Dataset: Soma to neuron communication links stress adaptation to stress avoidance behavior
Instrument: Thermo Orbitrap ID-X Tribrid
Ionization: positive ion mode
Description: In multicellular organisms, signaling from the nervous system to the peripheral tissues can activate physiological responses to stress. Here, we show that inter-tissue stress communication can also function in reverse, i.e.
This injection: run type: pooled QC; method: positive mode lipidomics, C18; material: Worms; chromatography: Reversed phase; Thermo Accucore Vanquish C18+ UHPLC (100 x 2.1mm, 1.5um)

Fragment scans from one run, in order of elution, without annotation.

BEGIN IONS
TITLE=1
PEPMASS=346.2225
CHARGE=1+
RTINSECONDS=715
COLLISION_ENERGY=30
65.792 90
69.290 90
73.263 87
81.543 90
136.341 92
187.544 100
END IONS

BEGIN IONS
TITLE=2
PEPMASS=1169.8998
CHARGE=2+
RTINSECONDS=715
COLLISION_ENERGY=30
184.074 100
765.275 17
1023.945 16
1136.662 19
1757.043 21
2029.439 24
END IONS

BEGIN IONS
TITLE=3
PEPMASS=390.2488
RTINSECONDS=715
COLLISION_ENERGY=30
55.756 10
58.621 10
71.085 15
119.774 11
149.023 100
164.494 12
249.659 11
301.967 11
320.424 10
END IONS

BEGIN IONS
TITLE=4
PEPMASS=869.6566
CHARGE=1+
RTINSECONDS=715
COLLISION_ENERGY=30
184.073 100
185.076 8
300.014 11
494.577 4
511.392 8
811.591 5
END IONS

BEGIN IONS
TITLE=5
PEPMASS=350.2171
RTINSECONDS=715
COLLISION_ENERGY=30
82.894 81
151.096 97
158.035 86
312.906 100
327.841 93
END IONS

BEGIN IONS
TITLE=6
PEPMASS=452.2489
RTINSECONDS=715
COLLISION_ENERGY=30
65.580 80
89.059 100
120.675 68
127.211 82
133.087 86
287.231 65
END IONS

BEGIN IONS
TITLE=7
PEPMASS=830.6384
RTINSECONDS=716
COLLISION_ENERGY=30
146.982 57
184.073 61
341.305 6
487.222 5
575.504 6
625.520 11
647.501 100
648.504 15
771.492 29
END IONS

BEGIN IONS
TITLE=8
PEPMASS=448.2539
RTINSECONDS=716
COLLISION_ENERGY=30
88.112 100
140.906 38
223.117 34
223.147 38
279.043 34
280.056 38
415.496 39
END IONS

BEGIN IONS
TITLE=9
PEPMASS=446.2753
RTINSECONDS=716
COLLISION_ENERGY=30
88.112 100
118.129 66
260.080 68
297.848 65
307.674 68
439.282 72
END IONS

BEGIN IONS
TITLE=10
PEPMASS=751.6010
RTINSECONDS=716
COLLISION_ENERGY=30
184.073 100
END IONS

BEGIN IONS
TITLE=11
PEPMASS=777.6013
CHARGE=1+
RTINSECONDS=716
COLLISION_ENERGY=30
86.097 24
146.982 45
184.073 25
288.874 25
353.306 79
637.521 100
END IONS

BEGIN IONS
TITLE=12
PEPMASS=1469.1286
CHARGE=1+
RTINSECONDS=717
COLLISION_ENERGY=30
184.073 100
185.077 8
575.506 12
613.520 13
753.615 6
754.624 6
END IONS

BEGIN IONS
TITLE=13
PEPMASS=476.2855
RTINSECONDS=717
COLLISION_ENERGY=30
55.504 100
85.669 90
102.231 94
151.232 95
174.482 91
186.379 87
382.518 93
END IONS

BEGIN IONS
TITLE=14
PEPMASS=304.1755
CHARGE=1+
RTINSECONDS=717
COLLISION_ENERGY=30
50.312 87
69.576 93
111.221 95
130.575 87
177.987 100
199.964 96
208.014 100
END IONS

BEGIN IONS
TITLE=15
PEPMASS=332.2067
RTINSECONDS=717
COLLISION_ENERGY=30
51.363 66
80.473 64
91.359 67
118.472 72
159.204 68
169.087 100
END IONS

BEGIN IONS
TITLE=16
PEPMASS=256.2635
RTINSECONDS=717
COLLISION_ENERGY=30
67.649 19
73.752 19
101.476 18
102.861 18
256.264 100
END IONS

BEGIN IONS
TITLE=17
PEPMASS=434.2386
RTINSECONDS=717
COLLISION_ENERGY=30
82.934 90
88.112 100
136.089 91
183.127 85
187.093 83
330.121 96
END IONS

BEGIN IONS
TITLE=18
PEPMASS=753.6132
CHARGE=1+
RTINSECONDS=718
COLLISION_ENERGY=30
184.073 100
END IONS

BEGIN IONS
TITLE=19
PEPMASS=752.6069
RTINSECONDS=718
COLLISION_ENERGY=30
184.073 100
END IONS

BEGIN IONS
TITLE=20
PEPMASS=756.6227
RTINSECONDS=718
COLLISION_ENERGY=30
184.073 100
185.076 29
186.077 20
601.522 9
615.524 10
END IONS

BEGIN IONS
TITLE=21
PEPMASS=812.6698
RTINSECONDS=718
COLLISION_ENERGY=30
184.073 100
185.077 23
186.078 9
END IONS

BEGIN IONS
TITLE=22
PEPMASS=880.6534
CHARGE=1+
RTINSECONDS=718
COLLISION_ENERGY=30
184.073 100
822.594 5
END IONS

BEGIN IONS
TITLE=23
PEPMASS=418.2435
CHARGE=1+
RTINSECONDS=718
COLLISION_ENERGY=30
68.828 100
75.710 82
89.404 79
156.317 87
211.150 83
292.006 85
388.372 90
END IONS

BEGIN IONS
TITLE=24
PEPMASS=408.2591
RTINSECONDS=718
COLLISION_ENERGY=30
63.200 99
137.887 90
195.123 100
END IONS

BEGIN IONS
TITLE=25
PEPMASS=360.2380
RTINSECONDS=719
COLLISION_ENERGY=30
56.447 77
60.414 100
74.062 82
164.021 74
241.030 75
END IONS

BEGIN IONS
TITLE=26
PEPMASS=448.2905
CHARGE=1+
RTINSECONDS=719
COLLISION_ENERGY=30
60.848 44
63.796 47
88.112 100
103.745 42
171.072 42
216.369 45
222.315 45
373.050 47
END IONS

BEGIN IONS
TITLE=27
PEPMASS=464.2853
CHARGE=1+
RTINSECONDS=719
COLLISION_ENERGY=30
93.293 89
128.413 95
137.894 87
142.723 90
143.022 89
213.130 100
END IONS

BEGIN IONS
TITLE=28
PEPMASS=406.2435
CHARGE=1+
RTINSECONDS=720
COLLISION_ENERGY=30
51.468 93
61.987 92
74.111 100
97.704 85
242.350 95
END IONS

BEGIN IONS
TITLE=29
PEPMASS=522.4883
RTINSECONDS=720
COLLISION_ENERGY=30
59.618 21
129.463 19
422.400 79
482.015 25
522.491 100
END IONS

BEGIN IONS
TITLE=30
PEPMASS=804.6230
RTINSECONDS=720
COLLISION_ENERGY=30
184.073 100
400.079 15
432.183 11
553.601 16
END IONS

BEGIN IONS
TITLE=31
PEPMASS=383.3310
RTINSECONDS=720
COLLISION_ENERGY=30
88.112 19
141.900 19
190.859 20
313.794 20
383.330 100
END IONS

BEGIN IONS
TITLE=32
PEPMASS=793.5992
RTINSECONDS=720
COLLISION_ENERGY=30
86.096 35
146.982 100
184.073 81
368.724 10
390.297 11
477.756 14
589.517 24
611.503 90
611.616 14
735.497 46
END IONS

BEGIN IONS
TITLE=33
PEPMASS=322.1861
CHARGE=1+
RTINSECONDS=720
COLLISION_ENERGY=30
50.907 100
104.365 86
185.930 90
END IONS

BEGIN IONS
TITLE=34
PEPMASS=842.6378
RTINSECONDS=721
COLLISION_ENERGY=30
92.664 10
104.909 11
110.897 11
184.073 100
232.347 12
END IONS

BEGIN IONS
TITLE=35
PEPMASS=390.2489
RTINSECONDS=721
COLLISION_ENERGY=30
57.070 15
67.898 15
149.023 100
END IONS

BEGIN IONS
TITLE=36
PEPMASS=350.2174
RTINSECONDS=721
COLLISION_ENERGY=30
58.556 100
82.351 92
83.752 98
237.881 89
END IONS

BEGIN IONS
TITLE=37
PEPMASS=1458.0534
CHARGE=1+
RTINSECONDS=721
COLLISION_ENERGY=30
290.027 5
339.952 6
575.504 100
575.610 10
576.504 14
601.520 90
602.528 10
992.537 7
1061.939 6
1122.890 6
1194.771 7
END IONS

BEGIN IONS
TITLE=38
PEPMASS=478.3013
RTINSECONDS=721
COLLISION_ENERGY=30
88.112 100
196.128 59
225.198 66
279.133 53
END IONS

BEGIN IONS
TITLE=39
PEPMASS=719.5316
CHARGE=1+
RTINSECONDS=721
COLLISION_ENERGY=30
116.971 15
138.849 16
576.509 18
577.510 34
578.512 100
END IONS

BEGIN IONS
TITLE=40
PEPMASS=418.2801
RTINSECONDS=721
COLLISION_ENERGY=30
124.751 100
328.797 99
END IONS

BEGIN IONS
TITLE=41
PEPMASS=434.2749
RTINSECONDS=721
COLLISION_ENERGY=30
78.217 93
88.123 100
102.451 83
178.061 96
END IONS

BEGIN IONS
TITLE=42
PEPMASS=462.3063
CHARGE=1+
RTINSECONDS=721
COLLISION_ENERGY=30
54.952 88
101.889 87
124.131 100
232.900 88
END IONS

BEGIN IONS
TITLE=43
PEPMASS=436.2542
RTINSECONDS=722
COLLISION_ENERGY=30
149.024 100
267.823 33
268.157 37
392.041 36
END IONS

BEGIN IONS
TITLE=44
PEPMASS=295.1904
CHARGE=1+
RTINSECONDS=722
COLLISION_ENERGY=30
61.741 85
85.027 93
113.627 84
172.953 89
213.717 100
END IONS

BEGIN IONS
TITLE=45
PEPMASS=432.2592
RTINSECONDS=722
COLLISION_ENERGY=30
59.292 97
87.817 100
88.603 100
111.144 91
END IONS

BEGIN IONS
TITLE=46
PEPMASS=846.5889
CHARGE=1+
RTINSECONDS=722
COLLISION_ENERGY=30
91.054 13
146.981 100
149.979 13
590.380 13
624.101 15
662.521 41
663.524 90
787.524 44
846.590 40
END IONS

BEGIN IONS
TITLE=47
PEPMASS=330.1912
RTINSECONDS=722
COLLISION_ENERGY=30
52.528 88
57.493 73
121.491 87
148.534 86
158.614 78
212.434 85
215.050 94
227.174 100
END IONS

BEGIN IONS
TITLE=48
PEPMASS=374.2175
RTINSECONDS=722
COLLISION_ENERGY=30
220.396 87
283.785 87
295.279 100
298.199 87
END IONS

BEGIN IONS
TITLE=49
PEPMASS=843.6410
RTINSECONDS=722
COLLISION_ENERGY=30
146.982 66
184.074 24
231.067 6
239.832 6
294.955 7
639.536 18
661.518 100
785.506 33
END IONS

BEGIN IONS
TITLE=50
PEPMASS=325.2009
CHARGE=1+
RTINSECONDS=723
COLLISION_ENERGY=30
56.333 100
60.285 87
104.331 81
185.135 97
256.646 84
END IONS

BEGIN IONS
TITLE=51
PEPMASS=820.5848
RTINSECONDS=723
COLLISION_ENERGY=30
159.819 5
174.044 5
184.073 100
190.095 5
327.237 5
END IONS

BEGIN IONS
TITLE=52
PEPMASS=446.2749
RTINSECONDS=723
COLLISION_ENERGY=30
53.899 92
88.112 100
END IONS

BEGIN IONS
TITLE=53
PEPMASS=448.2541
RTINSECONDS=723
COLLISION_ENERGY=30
83.731 74
88.112 87
90.844 73
97.813 82
203.970 100
338.863 80
END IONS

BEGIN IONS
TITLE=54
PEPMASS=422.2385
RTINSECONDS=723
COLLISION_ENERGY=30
54.272 87
67.671 83
139.840 100
220.259 88
END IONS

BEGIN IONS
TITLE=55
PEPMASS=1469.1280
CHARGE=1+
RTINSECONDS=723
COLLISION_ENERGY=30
184.074 100
201.622 28
850.050 35
END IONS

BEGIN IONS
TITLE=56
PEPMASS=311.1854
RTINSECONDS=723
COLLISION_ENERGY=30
61.740 93
62.895 87
82.647 85
118.603 89
129.019 100
135.210 91
171.780 89
300.838 96
END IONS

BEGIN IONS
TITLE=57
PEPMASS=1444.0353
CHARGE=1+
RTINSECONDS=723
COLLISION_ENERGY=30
170.156 39
563.504 57
601.518 100
848.687 43
END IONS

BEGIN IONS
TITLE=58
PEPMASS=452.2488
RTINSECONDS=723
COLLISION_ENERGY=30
52.618 86
55.848 76
76.596 87
98.128 89
163.694 79
210.529 88
223.513 82
230.025 100
END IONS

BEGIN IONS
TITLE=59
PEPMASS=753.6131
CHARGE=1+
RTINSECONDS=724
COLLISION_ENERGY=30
184.073 100
END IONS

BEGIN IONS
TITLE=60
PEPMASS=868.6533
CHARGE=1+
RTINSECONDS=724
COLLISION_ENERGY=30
184.073 100
810.598 7
END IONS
